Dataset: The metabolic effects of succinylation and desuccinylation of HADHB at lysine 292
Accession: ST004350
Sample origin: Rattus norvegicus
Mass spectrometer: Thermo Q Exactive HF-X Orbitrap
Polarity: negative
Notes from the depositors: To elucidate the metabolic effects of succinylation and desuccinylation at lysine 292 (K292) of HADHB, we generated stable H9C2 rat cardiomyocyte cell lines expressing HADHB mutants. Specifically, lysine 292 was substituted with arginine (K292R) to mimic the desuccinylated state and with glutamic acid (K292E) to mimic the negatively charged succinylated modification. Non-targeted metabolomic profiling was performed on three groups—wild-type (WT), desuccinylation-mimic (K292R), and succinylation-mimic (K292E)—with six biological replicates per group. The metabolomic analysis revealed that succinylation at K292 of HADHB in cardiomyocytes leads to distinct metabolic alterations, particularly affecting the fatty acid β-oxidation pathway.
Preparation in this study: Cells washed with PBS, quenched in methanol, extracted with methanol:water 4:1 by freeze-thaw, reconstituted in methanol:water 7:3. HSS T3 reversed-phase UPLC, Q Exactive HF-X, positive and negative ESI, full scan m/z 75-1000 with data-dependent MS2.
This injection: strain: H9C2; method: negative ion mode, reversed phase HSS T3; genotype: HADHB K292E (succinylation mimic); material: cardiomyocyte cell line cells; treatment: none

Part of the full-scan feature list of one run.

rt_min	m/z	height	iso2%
7.98	317.2236	4.5e6	38
7.98	341.2700	1.6e6	-
7.98	396.2660	7.7e5	-
7.98	105.0180	6.1e5	-
7.98	321.2099	6.0e5	-
7.98	298.0474	4.8e5	-
7.98	324.2355	4.5e5	-
7.99	327.2537	2.7e6	-
7.99	395.2620	5.1e5	-
7.99	843.5133	4.7e5	-
8.00	351.1829	2.6e6	-
8.00	795.1621	1.7e6	-
8.00	399.3109	8.9e5	-
8.00	194.9876	5.3e5	-
8.02	119.0337	4.8e6	-
8.02	84.0078	4.2e6	-
8.02	89.0231	3.9e6	-
8.02	149.0081	2.7e6	-
8.02	87.0075	1.8e6	-
8.02	793.1685	1.3e6	-
8.02	115.0389	1.1e6	-
8.02	166.0390	9.4e5	-
8.02	101.0232	9.1e5	-
8.02	167.0367	8.5e5	-
8.02	573.4854	5.7e5	-
8.02	147.0292	4.8e5	-
8.02	701.5280	4.8e5	-
8.03	83.0237	4.0e6	-
8.03	331.2623	2.7e6	-
8.03	436.2017	1.4e6	-
8.03	121.0283	9.3e5	-
8.03	447.0611	7.7e5	-
8.03	250.1441	4.9e5	-
8.03	349.2405	4.5e5	-
8.04	131.0351	5.5e6	-
8.04	112.9845	4.3e6	-
8.04	118.0397	2.4e6	-
8.04	90.0086	1.8e6	-
8.04	386.2721	1.5e6	-
8.04	135.0299	9.0e5	-
8.04	108.0193	8.0e5	-
8.04	129.0546	6.2e5	-
8.04	144.9905	5.8e5	-
8.04	129.0183	4.8e5	-
8.04	187.0608	4.7e5	-
8.05	639.5572	2.9e6	-
8.05	383.3146	8.4e5	-
8.05	138.0186	5.5e5	-
8.05	313.2372	4.9e5	-
8.07	130.0400	3.1e6	-
8.07	157.0510	2.8e6	-
8.07	133.0507	2.4e6	-
8.07	172.0619	2.3e6	-
8.07	171.0666	2.3e6	-
8.07	186.0773	2.3e6	-
8.07	120.0552	2.2e6	-
8.07	147.0666	2.0e6	-
8.07	132.0554	1.9e6	-
8.07	92.0242	1.8e6	-
8.07	121.0506	1.7e6	-
8.07	134.0349	1.7e6	-
8.07	109.0396	1.7e6	-
8.07	159.0661	1.6e6	-
8.07	116.0241	1.5e6	-
8.07	198.0772	1.5e6	-
8.07	205.0728	1.5e6	-
8.07	225.0888	1.4e6	-
8.07	213.0888	1.4e6	-
8.07	255.2647	1.3e6	-
8.07	107.0239	1.3e6	-
8.07	91.0290	1.3e6	-
8.07	158.0458	1.1e6	-
8.07	122.0346	1.0e6	-
8.07	124.0506	1.0e6	-
8.07	184.0619	9.5e5	-
8.07	173.0818	8.5e5	-
8.07	143.0349	7.6e5	-
8.07	148.0509	7.4e5	-
8.07	210.0776	6.9e5	-
8.07	93.0082	6.4e5	-
8.07	155.0349	6.1e5	-
8.07	161.0452	5.3e5	-
8.07	169.0505	5.3e5	-
8.07	196.0618	5.2e5	-
8.07	94.0036	5.1e5	-
8.07	173.0456	5.0e5	-
8.07	327.2890	4.8e5	-
8.08	293.2479	1.5e6	-
8.08	400.2898	1.5e6	-
8.08	363.3259	8.7e5	-
8.08	353.2685	7.2e5	-
8.08	255.1923	5.7e5	-
8.09	89.0232	4.1e6	-
8.09	182.9880	1.6e6	-
8.09	200.0932	7.3e5	-
8.09	183.0040	7.2e5	-
8.09	258.2413	4.5e5	-
8.10	84.0078	2.6e6	-
8.10	301.2376	8.6e5	-
8.10	649.3838	6.0e5	-
